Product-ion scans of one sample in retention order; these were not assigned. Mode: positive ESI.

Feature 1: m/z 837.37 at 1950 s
major (33-100%) at m/z 291.2854, 309.1789, 793.3234.
moderate (8-33%) at m/z 299.2849, 317.2945, 335.1021, 387.0704, 557.2147, 573.2827, 749.4592.

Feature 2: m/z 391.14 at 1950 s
major (33-100%) at m/z 148.9410, 279.0474.
moderate (8-33%) at m/z 166.9211, 372.1205.
minor (0-8%) at m/z 113.0187, 261.0255, 373.1114.

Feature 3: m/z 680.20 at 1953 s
major (33-100%) at m/z 548.4086, 661.4493.
moderate (8-33%) at m/z 322.2485, 435.3524, 549.4180, 662.4960, 663.4748.
minor (0-8%) at m/z 209.1328, 436.4052, 566.4198.

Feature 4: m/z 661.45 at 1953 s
major (33-100%) at m/z 435.3975, 548.4258.
moderate (8-33%) at m/z 322.2598, 434.4337, 436.3486, 547.4140, 549.4433.
minor (0-8%) at m/z 209.2111, 452.3441, 643.4628.

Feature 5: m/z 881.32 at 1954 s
major (33-100%) at m/z 291.1802, 307.1046, 317.2932, 335.2717, 353.2213, 441.2725, 661.4652, 793.4022, 837.4848, 855.4001.

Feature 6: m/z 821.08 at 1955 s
major (33-100%) at m/z 625.9100, 803.3847.
moderate (8-33%) at m/z 626.9013, 716.3762, 801.5400, 802.5061.
minor (0-8%) at m/z 549.3401, 759.4053, 787.3682, 812.4627.

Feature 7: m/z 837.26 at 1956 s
major (33-100%) at m/z 291.2239, 309.1932, 335.2104, 529.1642, 617.3561, 749.4274, 793.3876.
moderate (8-33%) at m/z 265.1520, 353.1577, 441.2726.

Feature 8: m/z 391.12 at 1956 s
major (33-100%) at m/z 148.9219, 279.0123.
moderate (8-33%) at m/z 166.9912, 260.7607, 371.9862.
minor (0-8%) at m/z 113.0237, 373.0735.

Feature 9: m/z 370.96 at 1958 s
major (33-100%) at m/z 328.9431.
moderate (8-33%) at m/z 194.9394, 311.0539, 353.0574.
minor (0-8%) at m/z 268.9437, 295.0663.

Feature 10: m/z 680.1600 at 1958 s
major (33-100%) at m/z 548.4376, 661.4509.
moderate (8-33%) at m/z 322.3008, 435.2784, 662.4841.
minor (0-8%) at m/z 549.3990, 566.3467, 663.5444.

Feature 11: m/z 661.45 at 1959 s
major (33-100%) at m/z 435.3786, 548.2864.
moderate (8-33%) at m/z 322.2870, 339.3670, 434.3012, 549.3188.
minor (0-8%) at m/z 209.1592, 436.4632, 452.4114, 530.3824.

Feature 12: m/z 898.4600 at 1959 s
major (33-100%) at m/z 881.2906.
moderate (8-33%) at m/z 291.2036, 882.4377.
minor (0-8%) at m/z 309.1368, 335.2068, 397.1340, 485.2035, 529.3089, 661.1288, 837.3923.

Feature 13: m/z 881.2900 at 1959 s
major (33-100%) at m/z 291.2807, 309.0823, 353.0862, 397.0839, 441.2279, 573.0883, 661.3458, 755.3666, 793.3331, 837.5049.

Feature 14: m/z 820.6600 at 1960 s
major (33-100%) at m/z 625.8426, 801.4199, 802.3307.
moderate (8-33%) at m/z 679.8903, 756.9081, 759.2607, 760.3722, 785.4285, 803.4667, 810.5305.

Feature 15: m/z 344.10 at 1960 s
major (33-100%) at m/z 240.0931, 327.1382.
moderate (8-33%) at m/z 301.0909, 325.1059, 326.2580.
minor (0-8%) at m/z 236.9794, 243.1364, 283.1060, 315.3097, 330.2556.

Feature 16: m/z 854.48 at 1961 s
major (33-100%) at m/z 837.3223.
moderate (8-33%) at m/z 291.1620, 838.3348.
minor (0-8%) at m/z 309.0711, 335.2413, 353.1462, 397.1918, 485.1666, 749.4327, 793.2786.

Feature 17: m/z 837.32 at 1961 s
major (33-100%) at m/z 291.1627, 317.2004, 335.2197, 353.0397, 387.3629, 529.3329, 749.3492, 793.4243.
moderate (8-33%) at m/z 299.1880, 485.3305.

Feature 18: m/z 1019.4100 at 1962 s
major (33-100%) at m/z 441.2880, 529.3185, 573.2020, 723.0372, 767.1215, 825.0103, 887.3992, 945.9409, 975.4910, 999.4194.

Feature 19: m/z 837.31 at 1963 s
major (33-100%) at m/z 291.2723, 749.3588, 793.3177.
moderate (8-33%) at m/z 247.2013, 309.2131, 335.2228, 353.0653, 397.1494, 529.2335, 617.3311.

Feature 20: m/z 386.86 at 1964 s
major (33-100%) at m/z 165.0719, 221.0558, 243.0872, 378.3771.
moderate (8-33%) at m/z 121.0005, 133.1020, 177.0898, 208.9531, 226.9246, 364.7982.

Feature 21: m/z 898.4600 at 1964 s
major (33-100%) at m/z 881.3011.
moderate (8-33%) at m/z 291.2225, 882.3431.
minor (0-8%) at m/z 335.1301, 353.0138, 397.1426, 441.0741, 485.2236, 793.4136, 837.3205.

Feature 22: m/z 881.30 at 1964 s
major (33-100%) at m/z 291.3115, 335.2369, 353.1763, 441.0427, 573.2352, 793.2957, 837.3419.
moderate (8-33%) at m/z 265.2548, 309.0765, 397.2537.

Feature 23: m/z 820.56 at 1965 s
major (33-100%) at m/z 626.0411, 801.3947, 802.4345, 803.4295, 810.3776.
moderate (8-33%) at m/z 377.0636, 619.0377, 627.2309, 787.3669, 811.4649.

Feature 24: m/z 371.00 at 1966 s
major (33-100%) at m/z 329.0159.
moderate (8-33%) at m/z 194.9513, 311.0414, 353.1024.
minor (0-8%) at m/z 236.9896, 268.9470, 294.9902.

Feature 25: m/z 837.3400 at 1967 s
major (33-100%) at m/z 291.1825, 335.2491, 793.2812.
moderate (8-33%) at m/z 289.1511, 317.2357, 397.2104, 441.1564, 529.2927, 573.2310, 749.3488.

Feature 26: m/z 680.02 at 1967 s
major (33-100%) at m/z 548.3987, 661.4860.
moderate (8-33%) at m/z 322.3162, 435.3745, 662.4854.
minor (0-8%) at m/z 436.4488, 549.3995, 566.4094, 663.4489.

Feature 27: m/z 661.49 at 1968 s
major (33-100%) at m/z 435.3552, 548.3826.
moderate (8-33%) at m/z 322.3022, 341.3984, 530.4133, 547.3758, 549.4474, 643.5731.
minor (0-8%) at m/z 209.2100, 436.4441.

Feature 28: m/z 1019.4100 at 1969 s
major (33-100%) at m/z 341.1052, 384.8915, 441.3347, 767.2414, 928.0687, 1006.5414.
moderate (8-33%) at m/z 311.3098, 397.1331, 529.2712, 975.5461.

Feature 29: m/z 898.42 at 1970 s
major (33-100%) at m/z 881.3065.
moderate (8-33%) at m/z 291.1608, 882.3190.
minor (0-8%) at m/z 309.1699, 335.0719, 397.1861, 441.1446, 485.1564, 837.2199.

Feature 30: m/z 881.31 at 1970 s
major (33-100%) at m/z 279.2455, 291.1697, 335.3169, 387.1667, 485.1883, 793.4222, 837.2898.
moderate (8-33%) at m/z 299.0752, 397.2285, 403.1653.

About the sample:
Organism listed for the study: Uncultured marine microbial community
Mass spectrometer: LTQ
Setting: water column depth 140 m
Extract: intact polar lipids
Material: marine particulate organic matter
Method: positive ionization, LTQ
Title: Intact Polar Lipids from Marine Particulate Org Surface
Repository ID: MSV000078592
